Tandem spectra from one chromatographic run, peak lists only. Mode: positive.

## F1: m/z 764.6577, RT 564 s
{"peak_list": {"117.0872": 65,"147.0747": 60,"153.0905": 65,"173.1541": 62,"215.1446": 68,"232.1940": 89,"283.2618": 999,"299.7351": 70,"302.1919": 70,"320.3339": 68,"362.9031": 65,"389.2991": 62,"417.2427": 70,"483.8623": 79,"708.4366": 62,"761.5677": 119,"762.1067": 65,"764.6597": 856}}

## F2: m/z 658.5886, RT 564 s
{"peak_list": {"137.1106": 84,"267.2276": 127,"281.2468": 129,"283.2665": 155,"295.2626": 87,"298.7274": 82,"307.2658": 231,"308.2680": 96,"309.2757": 999,"310.2821": 200,"311.2924": 160,"312.2968": 79,"337.1014": 101,"365.1378": 113,"656.0082": 104,"656.4957": 225,"656.5828": 239,"658.5982": 892}}

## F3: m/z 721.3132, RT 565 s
{"peak_list": {"97.0655": 25,"105.0339": 35,"105.0689": 28,"111.0422": 39,"173.1537": 35,"177.0892": 73,"178.0941": 50,"231.2001": 23,"283.2618": 118,"365.1310": 28,"378.1977": 29,"381.1053": 36,"463.3588": 27,"704.6126": 21,"717.3818": 27,"719.5582": 24,"719.6371": 26,"721.3189": 999}}

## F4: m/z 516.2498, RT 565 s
{"peak_list": {"105.0313": 267,"116.1239": 45,"117.0513": 51,"141.1629": 88,"170.9943": 47,"175.0054": 49,"177.0892": 999,"178.0917": 154,"183.1330": 45,"239.1372": 45,"282.2870": 45,"304.0425": 47,"305.2502": 53,"377.1973": 222,"378.1945": 64,"477.3000": 51,"513.2635": 103,"514.2658": 84}}

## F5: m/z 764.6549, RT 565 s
{"peak_list": {"145.1233": 77,"173.1504": 124,"249.7174": 63,"250.1543": 75,"251.0387": 69,"279.1558": 69,"283.2622": 999,"284.2657": 284,"291.2173": 113,"298.7433": 102,"347.3070": 66,"469.3439": 72,"497.7850": 75,"747.6356": 91,"762.1887": 83,"762.5664": 138,"763.1020": 72,"764.6601": 753}}

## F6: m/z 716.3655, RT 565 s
{"peak_list": {"105.0332": 246,"111.0432": 91,"119.0863": 112,"177.0892": 999,"178.0925": 122,"283.2595": 215,"377.1953": 451,"378.1970": 396,"506.2254": 94,"577.3023": 195,"578.2938": 147,"599.2879": 147,"699.3362": 150,"712.6664": 94,"713.3684": 249,"714.3793": 177,"714.5320": 140,"716.3633": 522}}

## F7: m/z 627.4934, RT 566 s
{"peak_list": {"117.0864": 63,"185.1322": 93,"231.1880": 49,"243.1717": 59,"281.2515": 78,"283.2606": 99,"305.2156": 43,"309.2726": 47,"323.2906": 50,"342.9231": 52,"393.3449": 58,"411.3604": 999,"412.3637": 162,"413.3770": 50,"581.4609": 43,"591.5300": 65,"625.3079": 49,"625.5237": 50}}

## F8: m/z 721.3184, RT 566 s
{"peak_list": {"105.0325": 97,"111.0417": 27,"129.0531": 24,"177.0903": 102,"178.0920": 44,"214.1571": 32,"281.2404": 27,"283.2618": 110,"284.2605": 26,"309.2777": 33,"334.9221": 19,"383.1024": 31,"399.1797": 21,"506.2445": 20,"718.5320": 21,"718.6229": 29,"719.4874": 20,"721.3171": 999}}

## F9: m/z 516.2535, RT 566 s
{"peak_list": {"105.0310": 192,"123.0493": 56,"177.0906": 999,"178.0935": 84,"239.1401": 36,"277.9149": 44,"365.1412": 79,"377.1948": 276,"378.1944": 36,"379.1955": 42,"380.9690": 40,"394.0009": 59,"477.3112": 96,"481.4295": 40,"499.2225": 38,"499.2666": 42,"513.2625": 67,"514.2737": 38}}

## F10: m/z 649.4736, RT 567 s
{"peak_list": {"107.9641": 43,"142.0549": 45,"191.1534": 46,"212.1022": 45,"255.2281": 45,"298.2836": 77,"332.1407": 45,"336.0218": 48,"337.1040": 999,"338.1078": 221,"339.1112": 84,"361.2471": 57,"379.2488": 62,"646.5241": 64,"646.6073": 46,"647.3849": 55,"647.4366": 52,"649.4773": 303}}

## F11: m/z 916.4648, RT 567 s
{"peak_list": {"105.0337": 160,"115.0765": 147,"173.1494": 164,"177.0888": 601,"309.2733": 169,"377.1941": 878,"378.1980": 225,"379.1981": 173,"417.1940": 151,"576.4970": 147,"577.3014": 480,"578.2983": 355,"913.2123": 221,"913.4798": 476,"913.7050": 138,"913.7181": 329,"914.4779": 268,"916.4716": 999}}

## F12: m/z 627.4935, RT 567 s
{"peak_list": {"105.0701": 61,"107.0879": 52,"115.1064": 67,"117.0859": 54,"137.1362": 54,"149.0924": 49,"185.1306": 105,"201.1207": 57,"231.1944": 67,"272.7028": 71,"281.2446": 93,"283.2620": 108,"295.1898": 64,"309.2788": 95,"411.3602": 999,"412.3660": 218,"413.3758": 98,"624.3062": 93}}

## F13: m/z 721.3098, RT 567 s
{"peak_list": {"177.0894": 46,"281.2467": 11,"283.2625": 84,"284.2638": 36,"365.1315": 12,"377.1898": 12,"381.1067": 14,"599.2773": 16,"717.3714": 14,"717.5373": 11,"718.0318": 19,"718.3643": 26,"718.5444": 18,"718.6160": 16,"719.0331": 13,"719.5266": 12,"719.6161": 22,"721.3201": 999}}

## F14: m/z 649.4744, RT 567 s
{"peak_list": {"110.0732": 47,"144.1383": 40,"195.0984": 46,"239.1773": 40,"244.8310": 46,"255.2290": 40,"287.2391": 39,"297.2756": 74,"309.2767": 64,"323.2204": 42,"337.1036": 999,"338.1078": 221,"343.2255": 47,"361.2275": 40,"646.5385": 49,"647.5015": 57,"647.5768": 47,"649.4753": 277}}

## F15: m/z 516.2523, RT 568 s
{"peak_list": {"105.0316": 204,"107.0365": 60,"107.9662": 69,"137.0967": 51,"176.0146": 58,"177.0891": 999,"178.0944": 146,"179.1009": 47,"217.1293": 58,"226.1206": 60,"226.9555": 49,"254.1417": 55,"350.9813": 53,"377.1978": 109,"378.1825": 53,"380.2127": 51,"513.2666": 64,"514.2697": 53}}

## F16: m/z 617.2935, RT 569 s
{"peak_list": {"105.0323": 106,"177.0932": 76,"201.1107": 58,"284.2682": 44,"309.2778": 474,"310.2777": 89,"365.1360": 50,"373.2781": 44,"395.3660": 113,"415.3404": 56,"559.4039": 45,"597.5367": 55,"598.5455": 47,"601.3180": 134,"602.3288": 60,"614.4844": 55,"614.5695": 61,"617.2917": 999}}

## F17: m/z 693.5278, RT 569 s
{"peak_list": {"117.1279": 487,"173.2057": 850,"255.3101": 314,"281.3325": 396,"283.3433": 314,"284.3565": 322,"297.3709": 347,"298.3647": 338,"309.3781": 999,"511.4211": 305,"679.6609": 305,"685.7354": 504,"686.2368": 297,"690.7407": 322,"690.8391": 627,"691.7138": 338,"691.8333": 669,"691.9030": 289}}

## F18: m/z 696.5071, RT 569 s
{"peak_list": {"115.1471": 193,"173.2099": 200,"177.1455": 138,"231.2669": 210,"255.3118": 141,"281.3372": 127,"283.3504": 379,"309.3793": 162,"337.2091": 134,"371.3563": 127,"377.3126": 121,"473.2835": 127,"680.6650": 138,"685.2470": 131,"693.7510": 999,"694.2488": 837,"694.3634": 155,"694.7477": 871}}

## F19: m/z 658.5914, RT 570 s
{"peak_list": {"255.3072": 145,"266.2668": 87,"267.3150": 101,"281.3330": 111,"283.3432": 202,"307.3625": 172,"309.3755": 999,"310.3787": 168,"318.9920": 84,"319.3472": 84,"355.3992": 138,"365.2554": 128,"459.5113": 128,"460.5236": 94,"641.7708": 101,"642.7838": 104,"656.6929": 259,"656.7659": 104}}

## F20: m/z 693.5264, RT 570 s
{"peak_list": {"115.1456": 677,"117.1326": 448,"173.2065": 843,"231.2679": 406,"233.2451": 448,"255.3111": 999,"281.3337": 843,"283.3454": 510,"298.8371": 500,"309.3759": 885,"381.2243": 437,"685.2319": 781,"685.7369": 853,"686.2343": 396,"688.2031": 427,"691.2476": 885,"691.7283": 427,"691.7847": 458}}

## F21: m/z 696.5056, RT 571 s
{"peak_list": {"115.1469": 190,"173.2073": 144,"175.1874": 106,"231.2650": 96,"281.3391": 116,"283.3506": 100,"309.3753": 162,"310.3769": 106,"377.3132": 90,"679.6766": 80,"685.2313": 106,"685.7415": 106,"686.2277": 88,"687.7167": 84,"688.2318": 86,"693.7484": 999,"694.2505": 879,"694.7548": 481}}

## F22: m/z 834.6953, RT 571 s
{"peak_list": {"98.1317": 73,"141.1533": 80,"174.0445": 80,"217.1746": 98,"309.3743": 999,"310.3832": 283,"311.3884": 126,"385.7269": 77,"400.3797": 77,"488.4926": 77,"780.1740": 94,"830.8622": 94,"831.8749": 101,"832.3382": 77,"832.3898": 80,"832.8863": 147,"832.9286": 98,"832.9515": 108}}

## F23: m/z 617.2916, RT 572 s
{"peak_list": {"111.0431": 75,"173.1511": 35,"177.0883": 83,"178.0911": 37,"203.1671": 38,"269.2440": 61,"283.2624": 55,"309.2769": 200,"310.2777": 80,"311.2903": 69,"365.1284": 77,"377.1935": 35,"419.3406": 38,"547.4814": 37,"597.4457": 63,"597.5613": 66,"601.3234": 118,"617.2918": 999}}

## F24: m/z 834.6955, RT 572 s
{"peak_list": {"149.0948": 76,"157.1263": 99,"179.1780": 80,"195.1353": 86,"269.7231": 89,"275.1640": 76,"298.7375": 83,"301.2099": 83,"309.2776": 958,"310.2811": 185,"341.2827": 76,"363.9565": 76,"511.3790": 76,"775.2582": 73,"830.6653": 92,"831.5997": 108,"832.5916": 89,"834.7003": 999}}

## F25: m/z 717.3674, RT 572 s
{"peak_list": {"105.0325": 380,"111.0418": 93,"123.0416": 122,"130.0566": 59,"177.0899": 999,"178.0943": 145,"283.2612": 229,"284.2637": 65,"377.1943": 467,"378.2008": 126,"505.2411": 59,"506.2368": 67,"577.2967": 124,"578.3024": 69,"699.3353": 98,"714.5345": 78,"714.6410": 72,"717.3660": 150}}

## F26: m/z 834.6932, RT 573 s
{"peak_list": {"113.0929": 103,"141.1563": 134,"240.7685": 91,"283.3377": 91,"288.2440": 91,"309.3768": 999,"310.3792": 320,"356.3728": 95,"365.2581": 99,"487.4818": 103,"545.6695": 95,"577.6982": 95,"767.7264": 103,"802.8409": 99,"817.9207": 103,"830.9784": 95,"831.8645": 150,"832.9833": 142}}

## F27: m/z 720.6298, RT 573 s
{"peak_list": {"105.0664": 133,"106.0716": 85,"109.1357": 110,"111.0755": 128,"115.1452": 92,"177.1456": 430,"178.1480": 379,"283.3508": 999,"284.3527": 177,"307.3574": 95,"377.3093": 300,"378.3156": 215,"381.2270": 90,"506.4001": 97,"700.5477": 90,"717.5925": 97,"718.5920": 156,"718.8334": 90}}

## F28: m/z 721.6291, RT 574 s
{"peak_list": {"105.0660": 105,"109.1379": 95,"115.1439": 129,"119.1197": 132,"123.0801": 95,"129.0984": 102,"177.1458": 521,"178.1464": 223,"179.1609": 102,"233.2513": 135,"283.3495": 999,"284.3510": 122,"356.8913": 108,"377.3146": 98,"379.3201": 173,"506.4246": 118,"705.8000": 95,"718.8472": 118}}

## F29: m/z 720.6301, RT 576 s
{"peak_list": {"105.0655": 61,"177.1455": 300,"178.1463": 88,"201.1780": 76,"283.3527": 999,"377.3127": 163,"378.3171": 108,"381.2334": 64,"382.2342": 47,"399.3000": 79,"599.4780": 51,"716.6035": 64,"717.5952": 430,"717.7418": 102,"717.7781": 73,"718.5995": 190,"718.7523": 114,"718.8528": 110}}

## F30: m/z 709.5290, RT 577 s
{"peak_list": {"201.1760": 16,"231.2676": 17,"243.1741": 15,"283.3490": 18,"309.3746": 162,"310.3804": 77,"311.3247": 20,"365.2499": 999,"366.2531": 291,"367.2548": 47,"401.3556": 16,"706.6953": 27,"706.8293": 21,"706.8469": 15,"707.1997": 18,"707.3965": 16,"707.7366": 21,"707.8100": 83}}

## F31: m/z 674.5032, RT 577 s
{"peak_list": {"163.1299": 80,"228.2455": 80,"249.1862": 72,"281.3362": 295,"282.3410": 146,"283.3509": 475,"284.3571": 160,"309.3745": 727,"310.3861": 203,"337.2103": 650,"341.1230": 83,"365.2498": 999,"502.5639": 72,"671.2203": 74,"671.7269": 146,"672.7111": 69,"672.8217": 292,"674.4956": 69}}

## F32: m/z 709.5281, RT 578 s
{"peak_list": {"123.1553": 17,"263.3126": 17,"265.3343": 20,"269.3288": 19,"309.3754": 194,"310.3771": 54,"311.3849": 25,"328.8585": 14,"363.3667": 13,"365.2502": 999,"365.3145": 15,"366.2545": 274,"367.2555": 43,"692.8827": 20,"701.7329": 13,"707.4175": 13,"707.5078": 23,"707.8030": 55}}

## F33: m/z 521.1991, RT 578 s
{"peak_list": {"99.0191": 628,"105.0679": 628,"123.0803": 542,"177.1535": 485,"178.1464": 514,"190.9542": 542,"195.1717": 628,"261.0105": 628,"266.0526": 571,"311.2650": 599,"365.2516": 485,"477.4428": 999,"479.5515": 400,"483.5126": 885,"519.6180": 485}}

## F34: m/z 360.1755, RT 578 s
{"peak_list": {"105.0655": 319,"106.0711": 17,"107.9991": 22,"163.1264": 999,"164.1282": 176,"165.1322": 16,"172.1556": 19,"229.2921": 24,"255.2790": 16,"297.2943": 16,"331.3441": 27}}

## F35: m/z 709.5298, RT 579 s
{"peak_list": {"201.1732": 19,"227.0185": 19,"265.3346": 16,"273.2549": 18,"309.3743": 260,"310.3782": 22,"323.3956": 25,"353.4121": 18,"363.3630": 15,"365.2501": 999,"366.2544": 348,"367.2592": 54,"389.3911": 15,"486.4731": 20,"692.8802": 15,"706.7391": 15,"707.7230": 18,"707.8069": 76}}

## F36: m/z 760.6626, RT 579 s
{"peak_list": {"121.1357": 93,"206.2105": 62,"233.2516": 57,"269.2767": 57,"283.3508": 999,"305.9625": 69,"309.3770": 342,"310.3826": 117,"311.3822": 83,"315.6729": 59,"365.2538": 86,"367.3234": 93,"417.3547": 78,"514.5412": 62,"673.0557": 69,"752.2797": 59,"757.3166": 90,"758.2143": 64}}

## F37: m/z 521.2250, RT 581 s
{"peak_list": {"105.0671": 285,"123.0870": 262,"135.0478": 273,"151.1597": 309,"177.1461": 999,"178.1505": 559,"184.9421": 238,"195.1662": 262,"310.6621": 250,"321.2798": 297,"337.2134": 250,"337.2412": 273,"345.3523": 285,"365.2400": 250,"385.4109": 273,"449.2924": 262,"478.4586": 238,"519.6198": 309}}

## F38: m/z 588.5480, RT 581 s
{"peak_list": {"108.0005": 87,"184.9529": 76,"185.1720": 103,"189.2257": 91,"216.9872": 99,"227.2670": 137,"250.2432": 80,"255.3099": 201,"283.3521": 999,"284.3529": 384,"334.3990": 80,"343.2860": 80,"349.0724": 80,"377.3145": 87,"451.3685": 80,"571.7052": 163,"585.6210": 91,"585.9970": 84}}

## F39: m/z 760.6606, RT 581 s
{"peak_list": {"105.1023": 98,"135.1572": 127,"175.1903": 109,"244.7438": 94,"263.2773": 116,"269.7991": 142,"281.3387": 134,"283.3507": 999,"309.3774": 258,"311.3108": 113,"323.3974": 113,"332.3295": 94,"365.2521": 142,"386.4343": 105,"418.3507": 113,"451.4065": 105,"757.7927": 113,"758.8028": 218}}

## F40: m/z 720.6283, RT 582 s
{"peak_list": {"173.1505": 68,"177.0906": 337,"178.0930": 138,"283.2623": 999,"284.2660": 239,"285.2686": 98,"377.1910": 127,"378.1960": 96,"381.1134": 68,"399.1797": 84,"545.2374": 52,"599.2776": 60,"717.3664": 165,"717.5448": 54,"718.3689": 84,"718.6213": 77,"718.8782": 55,"720.6325": 869}}

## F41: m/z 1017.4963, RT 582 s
{"peak_list": {"111.0536": 63,"160.9423": 54,"273.1757": 54,"391.1880": 57,"426.9599": 63,"438.0033": 68,"473.2674": 57,"603.3210": 57,"638.4062": 68,"929.7681": 57,"966.7451": 54,"1013.5554": 65,"1015.2463": 60,"1015.4560": 54,"1015.5868": 57,"1015.7158": 85,"1015.8108": 100,"1017.5027": 999}}

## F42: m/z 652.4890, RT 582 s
{"peak_list": {"115.1063": 29,"137.1292": 29,"255.2339": 43,"256.2352": 29,"281.2452": 30,"282.2470": 47,"283.2612": 62,"284.2643": 40,"309.2770": 148,"313.1616": 35,"337.1028": 999,"338.1071": 171,"339.1052": 75,"359.2196": 30,"365.1395": 28,"649.5729": 78,"650.4382": 47,"650.5766": 34}}

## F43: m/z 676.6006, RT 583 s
{"peak_list": {"97.0963": 31,"105.0655": 39,"195.1871": 29,"228.2094": 30,"242.2272": 29,"281.3367": 37,"283.3512": 298,"309.3733": 39,"310.3797": 47,"337.2097": 744,"338.2125": 135,"361.3430": 39,"365.2496": 999,"366.2509": 173,"673.5351": 29,"673.7290": 52,"674.7377": 33,"674.8044": 29}}

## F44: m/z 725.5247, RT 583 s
{"peak_list": {"117.1278": 45,"177.1439": 91,"283.3510": 97,"284.3522": 102,"337.2075": 87,"365.2475": 52,"381.2274": 88,"714.2647": 68,"721.5472": 296,"721.8599": 95,"722.5496": 999,"722.7797": 218,"722.8607": 43,"723.2819": 274,"723.4169": 47,"723.5544": 476,"723.7822": 196,"723.8694": 43}}

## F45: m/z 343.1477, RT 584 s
{"peak_list": {"84.9074": 33,"105.0995": 296,"106.1025": 30,"108.0347": 59,"145.1558": 26,"163.1770": 999,"164.1799": 215,"165.1867": 31,"289.3599": 43,"327.2960": 41,"341.4197": 31}}

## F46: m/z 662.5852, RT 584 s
{"peak_list": {"214.7911": 627,"240.8447": 470,"244.8306": 490,"253.0295": 470,"323.1023": 529,"327.9716": 470,"357.0121": 529,"383.3726": 568,"426.6637": 470,"456.9624": 470,"646.9622": 529,"647.0309": 568,"656.8925": 451,"659.0036": 548,"659.8727": 509,"660.0472": 999,"661.0253": 842,"662.5781": 470}}

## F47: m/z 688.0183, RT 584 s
{"peak_list": {"105.1356": 742,"237.2598": 742,"286.0468": 999,"299.9217": 856,"305.3605": 685,"365.3537": 657,"365.3803": 657,"418.9552": 685,"618.2447": 657,"618.9224": 657,"637.1987": 628,"681.5717": 657,"684.8674": 628,"684.9247": 856,"685.0092": 714,"685.4576": 970,"685.8290": 742,"686.4372": 657}}

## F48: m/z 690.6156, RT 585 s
{"peak_list": {"122.1415": 160,"265.3331": 160,"269.8837": 340,"285.0592": 153,"309.0904": 173,"319.9249": 201,"331.3876": 153,"397.4558": 153,"429.0209": 173,"547.2286": 153,"585.8504": 160,"675.0607": 250,"683.3797": 187,"684.9455": 173,"687.9541": 992,"688.0355": 153,"688.4540": 999,"688.9540": 264}}

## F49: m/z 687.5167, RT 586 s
{"peak_list": {"175.2194": 548,"332.4094": 627,"365.3656": 999,"381.1989": 588,"406.0501": 490,"603.7819": 764,"618.6925": 803,"620.7098": 490,"684.9509": 725,"685.6013": 548,"685.8260": 803,"685.9227": 588,"685.9496": 627,"686.0030": 627}}

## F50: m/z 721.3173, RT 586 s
{"peak_list": {"105.0989": 677,"177.2015": 999,"178.2041": 601,"240.8511": 546,"269.8905": 235,"298.9236": 382,"301.9088": 175,"327.9643": 251,"377.4305": 284,"378.4348": 393,"381.3490": 464,"577.6738": 169,"579.6558": 191,"714.4933": 229,"718.0227": 202,"718.9825": 197,"719.0944": 202}}

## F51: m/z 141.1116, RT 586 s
{"peak_list": {"98.1307": 238,"99.1287": 181,"106.8185": 181,"112.1566": 999,"113.1654": 181,"119.0577": 247}}

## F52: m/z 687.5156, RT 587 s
{"peak_list": {"133.1681": 883,"141.1839": 557,"215.2752": 651,"337.3102": 674,"365.3784": 766,"371.0052": 674,"608.4285": 604,"617.6860": 697,"630.9517": 557,"666.4384": 557,"683.9383": 999,"684.9766": 790,"685.2578": 651,"685.4476": 674,"685.6014": 651,"685.8246": 604,"685.8797": 627,"685.9407": 929}}

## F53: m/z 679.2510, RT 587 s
{"peak_list": {"117.1428": 19,"167.2140": 30,"303.7535": 22,"327.2857": 26,"330.9533": 19,"337.3166": 493,"338.3188": 111,"339.3202": 27,"365.3660": 999,"366.3700": 245,"367.3788": 61,"437.4779": 24,"437.9731": 19,"526.2011": 19,"597.8347": 20,"665.0460": 20,"675.9411": 25,"677.0357": 97}}

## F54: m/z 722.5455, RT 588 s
{"peak_list": {"115.1490": 53,"117.1275": 52,"173.2067": 109,"177.1463": 87,"178.1476": 47,"231.2656": 50,"233.2441": 45,"283.3512": 851,"284.3540": 191,"298.8331": 39,"330.3421": 41,"381.2278": 70,"599.4725": 54,"600.4716": 52,"714.2626": 47,"719.8428": 46,"720.8625": 420,"722.5501": 999}}

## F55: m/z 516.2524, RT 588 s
{"peak_list": {"99.0141": 38,"105.0656": 211,"123.0804": 88,"177.1446": 999,"178.1497": 131,"189.1872": 40,"227.0251": 50,"283.0418": 46,"291.7591": 58,"365.2516": 63,"377.3150": 156,"380.0111": 42,"380.1934": 44,"382.2278": 42,"478.4635": 40,"513.4315": 81,"514.0132": 54,"514.4219": 42}}

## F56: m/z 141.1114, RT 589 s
{"peak_list": {"85.0734": 40,"98.0687": 34,"112.0855": 401,"113.0885": 73,"141.1119": 999}}

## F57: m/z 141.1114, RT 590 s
{"peak_list": {"98.0716": 27,"112.0856": 381,"113.0884": 20,"141.1122": 999}}

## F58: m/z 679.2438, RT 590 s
{"peak_list": {"193.1239": 18,"233.1798": 19,"282.2573": 18,"283.2600": 186,"284.2644": 54,"337.1035": 539,"337.2597": 18,"338.1064": 101,"339.1099": 32,"355.2780": 18,"360.2947": 21,"365.1336": 999,"366.1382": 403,"367.1409": 45,"676.6112": 61,"677.4531": 22,"677.5125": 21,"677.6112": 64}}

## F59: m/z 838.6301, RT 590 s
{"peak_list": {"116.1155": 82,"117.0894": 132,"139.0709": 79,"141.1095": 88,"173.1519": 183,"231.1935": 132,"233.1755": 113,"265.1651": 101,"309.2753": 202,"310.2818": 240,"542.0945": 107,"791.5359": 98,"834.6957": 359,"835.3597": 91,"835.6385": 82,"835.7094": 265,"836.7095": 151,"838.6304": 999}}

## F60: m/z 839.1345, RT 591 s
{"peak_list": {"115.0756": 107,"115.1077": 181,"117.0896": 118,"173.1506": 118,"233.1783": 75,"254.8810": 78,"309.2784": 86,"310.2768": 176,"311.2857": 104,"473.1288": 83,"498.9131": 81,"834.6852": 95,"835.5605": 72,"835.7048": 181,"836.7143": 222,"837.3934": 121,"837.6135": 92,"839.1344": 999}}

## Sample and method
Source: Homo sapiens
Instrument: maXis
Material: skin swab
Data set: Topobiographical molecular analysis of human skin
